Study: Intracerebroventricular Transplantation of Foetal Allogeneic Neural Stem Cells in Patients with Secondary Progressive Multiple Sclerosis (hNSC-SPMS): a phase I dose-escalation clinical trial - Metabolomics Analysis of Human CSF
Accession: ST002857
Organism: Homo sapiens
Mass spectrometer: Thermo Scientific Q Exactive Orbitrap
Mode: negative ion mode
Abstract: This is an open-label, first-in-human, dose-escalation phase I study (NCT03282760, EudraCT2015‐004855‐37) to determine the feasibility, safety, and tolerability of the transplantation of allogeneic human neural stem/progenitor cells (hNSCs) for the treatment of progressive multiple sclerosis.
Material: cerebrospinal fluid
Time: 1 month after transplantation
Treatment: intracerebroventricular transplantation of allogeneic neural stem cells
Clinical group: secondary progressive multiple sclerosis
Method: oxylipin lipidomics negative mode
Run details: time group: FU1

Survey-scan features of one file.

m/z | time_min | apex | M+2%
169.033 | 5.30 | 1.0e5 | -
150.988 | 5.30 | 9.5e4 | -
206.996 | 5.30 | 2.9e5 | -
301.041 | 5.30 | 1.7e5 | -
167.019 | 5.30 | 1.6e5 | -
133.068 | 5.30 | 1.3e5 | -
475.364 | 5.30 | 1.1e5 | -
505.052 | 5.30 | 1.0e5 | -
210.066 | 5.30 | 1.0e5 | -
158.977 | 5.30 | 8.2e4 | -
436.082 | 5.30 | 7.1e4 | -
312.499 | 5.31 | 2.4e5 | -
165.261 | 5.31 | 1.5e5 | -
627.166 | 5.31 | 1.3e5 | -
301.006 | 5.31 | 1.2e5 | -
660.027 | 5.31 | 6.5e4 | -
164.821 | 5.31 | 6.0e4 | -
391.019 | 5.31 | 1.9e5 | -
312.506 | 5.31 | 1.2e5 | -
242.038 | 5.31 | 1.1e5 | -
607.470 | 5.31 | 9.7e4 | -
657.158 | 5.31 | 7.4e4 | -
211.063 | 5.31 | 6.3e4 | -
509.064 | 5.32 | 2.9e5 | 35
553.109 | 5.32 | 1.4e5 | -
139.006 | 5.32 | 1.0e5 | -
507.031 | 5.32 | 9.3e4 | -
162.892 | 5.32 | 5.0e4 | -
531.046 | 5.32 | 1.4e5 | -
599.114 | 5.32 | 9.7e4 | -
600.115 | 5.32 | 8.8e4 | -
419.051 | 5.32 | 8.3e4 | -
729.178 | 5.32 | 7.2e4 | -
101.932 | 5.32 | 4.1e4 | -
449.312 | 5.33 | 1.3e5 | -
575.070 | 5.33 | 6.4e4 | -
658.157 | 5.33 | 4.2e4 | -
517.030 | 5.33 | 3.9e4 | -
567.088 | 5.33 | 2.4e5 | -
495.049 | 5.33 | 8.7e4 | -
321.210 | 5.33 | 8.3e4 | -
569.086 | 5.33 | 6.6e4 | -
149.198 | 5.33 | 4.2e4 | -
102.955 | 5.33 | 3.4e4 | -
248.960 | 5.34 | 6.4e4 | -
223.380 | 5.34 | 6.1e4 | -
451.022 | 5.34 | 6.1e4 | -
596.102 | 5.34 | 4.9e4 | -
316.057 | 5.34 | 4.5e4 | -
381.054 | 5.34 | 3.3e4 | -
433.011 | 5.34 | 1.1e5 | -
265.148 | 5.34 | 5.7e4 | -
649.088 | 5.34 | 5.6e4 | -
141.066 | 5.34 | 5.3e4 | -
106.040 | 5.34 | 5.2e4 | -
121.039 | 5.34 | 3.6e4 | -
730.179 | 5.35 | 3.5e4 | -
299.259 | 5.35 | 3.3e4 | -
284.085 | 5.35 | 3.1e4 | -
243.035 | 5.35 | 2.5e4 | -
568.089 | 5.36 | 1.0e5 | -
439.273 | 5.36 | 6.1e4 | -
316.948 | 5.36 | 3.6e4 | -
146.982 | 5.36 | 3.6e4 | -
203.059 | 5.36 | 2.7e4 | -
269.151 | 5.36 | 2.2e4 | -
301.023 | 5.36 | 1.9e5 | -
157.086 | 5.36 | 3.5e4 | -
302.022 | 5.36 | 2.8e4 | -
307.047 | 5.36 | 2.5e4 | -
182.081 | 5.36 | 2.0e4 | -
238.931 | 5.36 | 2.0e4 | -
300.025 | 5.37 | 2.6e5 | -
113.071 | 5.37 | 1.5e5 | -
150.066 | 5.37 | 9.6e4 | -
317.106 | 5.37 | 5.6e4 | -
137.071 | 5.37 | 4.3e4 | -
557.059 | 5.37 | 3.7e4 | -
164.082 | 5.37 | 3.6e4 | -
125.071 | 5.37 | 3.3e4 | -
743.140 | 5.37 | 3.1e4 | -
157.097 | 5.37 | 2.9e4 | -
124.039 | 5.37 | 2.8e4 | -
108.044 | 5.37 | 2.7e4 | -
223.118 | 5.37 | 2.6e4 | -
134.035 | 5.37 | 2.4e4 | -
181.097 | 5.37 | 2.3e4 | -
138.055 | 5.37 | 2.3e4 | -
163.087 | 5.37 | 2.0e4 | -
255.135 | 5.37 | 1.9e4 | -
341.195 | 5.37 | 1.9e4 | -
431.032 | 5.37 | 1.7e5 | 24
143.045 | 5.37 | 4.9e4 | -
123.055 | 5.37 | 4.5e4 | -
559.057 | 5.37 | 2.6e4 | -
133.039 | 5.37 | 2.4e4 | -
425.053 | 5.37 | 2.2e4 | -
153.066 | 5.37 | 2.1e4 | -
135.055 | 5.37 | 1.8e4 | -
599.113 | 5.38 | 8.4e4 | 36
282.995 | 5.38 | 7.1e4 | -
379.268 | 5.38 | 2.7e4 | -
133.049 | 5.38 | 2.4e4 | -
259.119 | 5.38 | 2.1e4 | -
160.892 | 5.39 | 3.2e4 | -
167.082 | 5.39 | 1.9e4 | -
509.064 | 5.40 | 2.4e5 | 23
391.019 | 5.40 | 1.2e5 | 19
531.046 | 5.40 | 1.1e5 | 21
589.087 | 5.40 | 1.1e5 | -
433.066 | 5.40 | 6.2e4 | -
318.980 | 5.40 | 3.6e4 | -
131.070 | 5.40 | 2.7e4 | -
553.109 | 5.40 | 9.2e4 | -
591.084 | 5.40 | 6.9e4 | -
437.025 | 5.40 | 4.5e4 | -
467.052 | 5.40 | 4.5e4 | -
535.098 | 5.40 | 4.4e4 | 43
576.997 | 5.40 | 3.6e4 | -
491.090 | 5.40 | 3.1e4 | -
555.106 | 5.40 | 2.8e4 | -
453.162 | 5.40 | 2.7e4 | -
105.044 | 5.40 | 2.1e4 | -
593.083 | 5.40 | 1.9e4 | -
667.048 | 5.41 | 2.3e5 | 39
418.958 | 5.41 | 1.3e5 | 23
713.053 | 5.41 | 8.8e4 | 46
689.092 | 5.41 | 6.6e4 | 42
662.056 | 5.41 | 4.1e4 | 31
735.035 | 5.41 | 3.6e4 | 55
643.141 | 5.41 | 3.1e4 | -
689.030 | 5.41 | 2.4e4 | 53
703.024 | 5.41 | 2.2e4 | -
657.020 | 5.41 | 1.9e4 | -
361.027 | 5.41 | 1.8e4 | -
137.026 | 5.41 | 6.3e4 | -
759.043 | 5.41 | 6.1e4 | 54
527.020 | 5.41 | 3.6e4 | -
643.085 | 5.41 | 2.1e4 | -
222.685 | 5.42 | 3.0e4 | -
238.678 | 5.42 | 2.5e4 | -
659.082 | 5.42 | 1.9e4 | -
439.283 | 5.44 | 3.8e4 | 34
433.011 | 5.45 | 1.5e5 | 22
649.089 | 5.45 | 1.1e5 | 77
493.069 | 5.45 | 1.0e5 | 25
451.023 | 5.45 | 1.0e5 | 24
271.228 | 5.45 | 9.5e4 | -
505.051 | 5.45 | 4.9e4 | 31
527.056 | 5.45 | 4.7e4 | -
591.049 | 5.45 | 4.7e4 | 39
773.095 | 5.45 | 3.0e4 | 41
569.067 | 5.45 | 2.8e4 | -
595.101 | 5.45 | 2.1e5 | 38
537.114 | 5.45 | 3.0e4 | -
654.459 | 5.45 | 1.9e4 | -
457.317 | 5.46 | 3.1e4 | -
573.090 | 5.46 | 3.1e4 | -
659.401 | 5.46 | 3.0e4 | -
575.087 | 5.46 | 1.9e4 | -
369.301 | 5.46 | 1.8e4 | -
383.102 | 5.46 | 1.8e4 | -
121.028 | 5.47 | 2.7e4 | -
153.102 | 5.47 | 2.4e4 | -
227.201 | 5.47 | 9.4e4 | -
295.189 | 5.47 | 4.2e4 | -
641.107 | 5.48 | 3.2e4 | 44
755.132 | 5.48 | 2.5e4 | -
707.077 | 5.49 | 2.8e5 | 71
490.996 | 5.49 | 1.6e5 | 28
717.105 | 5.49 | 9.7e4 | -
649.036 | 5.49 | 7.4e4 | 41
734.096 | 5.49 | 6.2e4 | 46
785.092 | 5.49 | 1.8e4 | -
721.129 | 5.49 | 1.5e5 | 69
739.087 | 5.49 | 1.3e5 | 40
233.028 | 5.49 | 4.2e4 | -
307.047 | 5.49 | 3.5e4 | -
761.132 | 5.49 | 3.1e4 | 50
748.148 | 5.49 | 2.2e4 | -
159.008 | 5.50 | 3.4e4 | -
756.133 | 5.50 | 1.9e4 | -
497.093 | 5.51 | 1.5e5 | -
568.362 | 5.51 | 8.2e4 | -
597.080 | 5.51 | 4.5e4 | 28
343.053 | 5.51 | 3.4e4 | -
500.090 | 5.51 | 2.2e4 | -
579.070 | 5.51 | 2.1e4 | -
433.332 | 5.51 | 2.0e4 | -
731.067 | 5.52 | 8.1e4 | 54
374.063 | 5.52 | 6.0e4 | -
297.244 | 5.52 | 4.7e4 | -
489.278 | 5.52 | 4.7e4 | -
691.428 | 5.52 | 4.7e4 | -
685.418 | 5.52 | 2.6e4 | -
375.059 | 5.52 | 2.3e4 | -
379.156 | 5.52 | 2.0e4 | -
327.233 | 5.52 | 1.6e5 | -
659.027 | 5.52 | 1.0e5 | 52
643.086 | 5.52 | 3.3e4 | -
351.252 | 5.52 | 2.7e4 | -
613.541 | 5.52 | 2.0e4 | -
395.220 | 5.52 | 1.9e4 | -
129.975 | 5.52 | 1.8e4 | -
255.233 | 5.53 | 2.7e5 | -
323.220 | 5.53 | 4.2e4 | -
585.510 | 5.53 | 3.2e4 | -
299.259 | 5.53 | 2.7e4 | -
116.920 | 5.53 | 2.7e4 | -
103.039 | 5.54 | 7.4e4 | -
352.286 | 5.54 | 1.9e4 | -
717.444 | 5.54 | 2.6e4 | -
583.028 | 5.54 | 2.5e4 | -
656.069 | 5.54 | 2.3e4 | -
659.081 | 5.54 | 2.3e4 | -
657.069 | 5.54 | 1.9e4 | -
613.076 | 5.55 | 1.8e5 | 39
651.051 | 5.55 | 3.1e4 | -
650.054 | 5.55 | 2.2e4 | -
223.375 | 5.56 | 2.3e4 | -
490.996 | 5.58 | 2.6e5 | 31
557.059 | 5.58 | 1.5e5 | 62
739.087 | 5.58 | 1.5e5 | 46
785.093 | 5.58 | 7.7e4 | 48
649.035 | 5.58 | 5.6e4 | -
755.133 | 5.58 | 5.1e4 | 39
722.130 | 5.58 | 4.3e4 | -
641.107 | 5.58 | 3.6e4 | -
163.060 | 5.58 | 3.5e4 | -
561.054 | 5.58 | 2.1e4 | -
761.132 | 5.58 | 2.5e5 | 47
734.096 | 5.58 | 1.2e5 | 44
723.128 | 5.58 | 7.0e4 | -
387.097 | 5.58 | 6.8e4 | -
775.147 | 5.58 | 5.0e4 | 42
457.317 | 5.58 | 4.6e4 | -
611.115 | 5.58 | 4.2e4 | -
525.079 | 5.58 | 4.1e4 | -
612.115 | 5.58 | 3.4e4 | -
627.056 | 5.58 | 3.3e4 | -
748.146 | 5.58 | 2.7e4 | -
740.121 | 5.58 | 2.6e4 | 54
747.118 | 5.58 | 2.6e4 | -
759.114 | 5.59 | 3.7e4 | -
775.184 | 5.59 | 3.0e4 | 39
657.047 | 5.59 | 1.1e5 | 43
573.090 | 5.59 | 9.0e4 | 68
511.233 | 5.59 | 7.0e4 | -
463.234 | 5.59 | 6.2e4 | -
429.195 | 5.59 | 6.0e4 | -
515.051 | 5.59 | 4.6e4 | -
505.150 | 5.59 | 3.5e4 | -
159.893 | 5.59 | 3.4e4 | -
199.133 | 5.59 | 3.2e4 | -
729.086 | 5.59 | 3.1e4 | -
600.110 | 5.59 | 2.7e4 | -
730.087 | 5.59 | 2.4e4 | -
227.165 | 5.59 | 2.3e4 | -
281.249 | 5.59 | 2.2e4 | -
439.153 | 5.59 | 2.2e4 | -
158.892 | 5.59 | 1.8e4 | -
199.097 | 5.59 | 1.8e4 | -
537.114 | 5.60 | 2.4e5 | 36
375.024 | 5.60 | 2.2e5 | 17
509.010 | 5.60 | 1.0e5 | -
451.058 | 5.60 | 7.2e4 | -
523.061 | 5.60 | 7.1e4 | -
595.101 | 5.60 | 6.6e4 | -
421.030 | 5.60 | 6.5e4 | -
583.119 | 5.60 | 5.1e4 | -
627.146 | 5.60 | 4.9e4 | -
418.959 | 5.60 | 3.8e4 | -
475.160 | 5.60 | 3.7e4 | -
474.192 | 5.60 | 3.2e4 | -
473.159 | 5.60 | 2.5e4 | -
565.108 | 5.60 | 2.5e4 | -
230.945 | 5.60 | 2.4e4 | -
520.103 | 5.60 | 2.3e4 | -
668.536 | 5.60 | 2.3e4 | -
538.185 | 5.60 | 1.9e4 | -
469.161 | 5.60 | 1.8e4 | -
269.212 | 5.61 | 8.6e4 | -
257.175 | 5.61 | 2.9e4 | -
645.065 | 5.61 | 2.0e4 | -
285.207 | 5.61 | 1.8e4 | -
725.087 | 5.61 | 4.8e4 | -
227.201 | 5.61 | 4.1e4 | -
253.217 | 5.62 | 3.0e5 | -
112.984 | 5.62 | 2.9e5 | -
377.273 | 5.62 | 2.7e5 | -
303.233 | 5.62 | 1.4e5 | -
509.315 | 5.62 | 1.4e5 | -
103.039 | 5.62 | 8.4e4 | -
524.109 | 5.63 | 3.0e5 | -
473.280 | 5.63 | 2.4e5 | -
431.124 | 5.63 | 1.9e5 | -
120.825 | 5.63 | 1.9e5 | -
393.070 | 5.63 | 1.8e5 | -
208.976 | 5.63 | 1.8e5 | -
566.163 | 5.63 | 1.3e5 | -
634.058 | 5.63 | 1.1e5 | -
550.131 | 5.63 | 1.1e5 | -
139.006 | 5.63 | 1.1e5 | -
241.217 | 5.63 | 1.0e5 | -
643.085 | 5.63 | 1.0e5 | -
120.959 | 5.63 | 9.1e4 | -
659.026 | 5.63 | 8.8e4 | -
302.023 | 5.63 | 7.3e4 | -
302.985 | 5.63 | 6.9e4 | -
226.986 | 5.63 | 6.6e4 | -
301.023 | 5.63 | 2.9e5 | -
505.930 | 5.63 | 2.5e5 | -
537.133 | 5.63 | 2.3e5 | -
115.405 | 5.63 | 2.0e5 | -
639.127 | 5.63 | 1.9e5 | -
281.016 | 5.63 | 1.8e5 | -
529.104 | 5.63 | 1.6e5 | -
653.087 | 5.63 | 9.3e4 | -
567.160 | 5.63 | 9.2e4 | -
461.384 | 5.63 | 8.7e4 | -
120.942 | 5.63 | 7.9e4 | -
301.006 | 5.63 | 7.7e4 | -
355.024 | 5.63 | 7.6e4 | -
338.990 | 5.63 | 7.6e4 | -
375.059 | 5.63 | 7.1e4 | -
121.093 | 5.63 | 6.0e4 | -
284.991 | 5.63 | 5.8e4 | -
339.002 | 5.64 | 2.5e5 | -
635.055 | 5.64 | 1.1e5 | -
191.019 | 5.64 | 6.9e4 | -
633.056 | 5.64 | 1.3e5 | -
419.051 | 5.65 | 6.5e4 | -
549.130 | 5.65 | 1.5e5 | -
613.131 | 5.65 | 1.4e5 | -
538.131 | 5.65 | 6.5e4 | -
477.073 | 5.65 | 6.1e4 | -
134.893 | 5.65 | 4.7e4 | -
611.133 | 5.66 | 3.0e5 | -
565.164 | 5.66 | 2.7e5 | -
612.135 | 5.66 | 2.1e5 | -
449.044 | 5.66 | 1.5e5 | -
525.077 | 5.66 | 1.1e5 | -
560.148 | 5.66 | 9.8e4 | -
491.090 | 5.66 | 9.2e4 | -
450.043 | 5.66 | 8.5e4 | -
509.010 | 5.68 | 1.6e5 | 28
725.086 | 5.68 | 1.6e5 | 78
505.943 | 5.68 | 9.1e4 | -
361.080 | 5.68 | 3.7e4 | -
101.932 | 5.68 | 2.3e4 | -
581.050 | 5.69 | 2.1e5 | 32
709.075 | 5.69 | 1.7e5 | -
239.444 | 5.69 | 1.2e5 | -
707.076 | 5.69 | 1.2e5 | -
490.997 | 5.69 | 1.1e5 | -
238.672 | 5.69 | 1.1e5 | -
223.375 | 5.69 | 1.1e5 | -
210.066 | 5.69 | 1.0e5 | -
133.068 | 5.69 | 9.4e4 | -
169.033 | 5.69 | 9.3e4 | -
734.095 | 5.69 | 9.2e4 | -
583.028 | 5.69 | 8.4e4 | -
297.580 | 5.69 | 7.0e4 | -
367.264 | 5.69 | 6.2e4 | -
326.187 | 5.69 | 4.5e4 | -
162.892 | 5.69 | 4.2e4 | -
136.047 | 5.69 | 2.0e5 | -
167.019 | 5.69 | 1.9e5 | -
285.065 | 5.69 | 1.7e5 | -
699.186 | 5.69 | 1.7e5 | 44
312.507 | 5.69 | 1.6e5 | -
164.821 | 5.69 | 1.5e5 | -
137.044 | 5.69 | 1.3e5 | -
211.046 | 5.69 | 1.2e5 | -
238.676 | 5.69 | 6.5e4 | -
150.988 | 5.69 | 6.2e4 | -
169.016 | 5.69 | 2.9e4 | -
672.147 | 5.70 | 1.8e5 | -
241.039 | 5.70 | 1.2e5 | -
746.118 | 5.70 | 1.0e5 | -
301.041 | 5.70 | 1.0e5 | -
745.117 | 5.70 | 1.0e5 | -
243.053 | 5.70 | 7.5e4 | -
702.184 | 5.70 | 6.3e4 | -
283.086 | 5.70 | 6.0e4 | -
422.191 | 5.70 | 5.4e4 | -
207.087 | 5.70 | 4.9e4 | -
713.201 | 5.70 | 4.6e4 | -
211.063 | 5.70 | 8.3e4 | -
227.022 | 5.70 | 7.4e4 | -
499.364 | 5.70 | 6.7e4 | -
121.039 | 5.72 | 8.7e4 | -
460.079 | 5.72 | 3.9e4 | -
539.432 | 5.73 | 2.8e4 | -
475.131 | 5.73 | 3.0e5 | 25
521.137 | 5.73 | 1.5e5 | 22
613.076 | 5.73 | 1.2e5 | 39
785.054 | 5.73 | 7.3e4 | 76
432.032 | 5.73 | 3.2e4 | -
433.029 | 5.73 | 2.6e4 | -
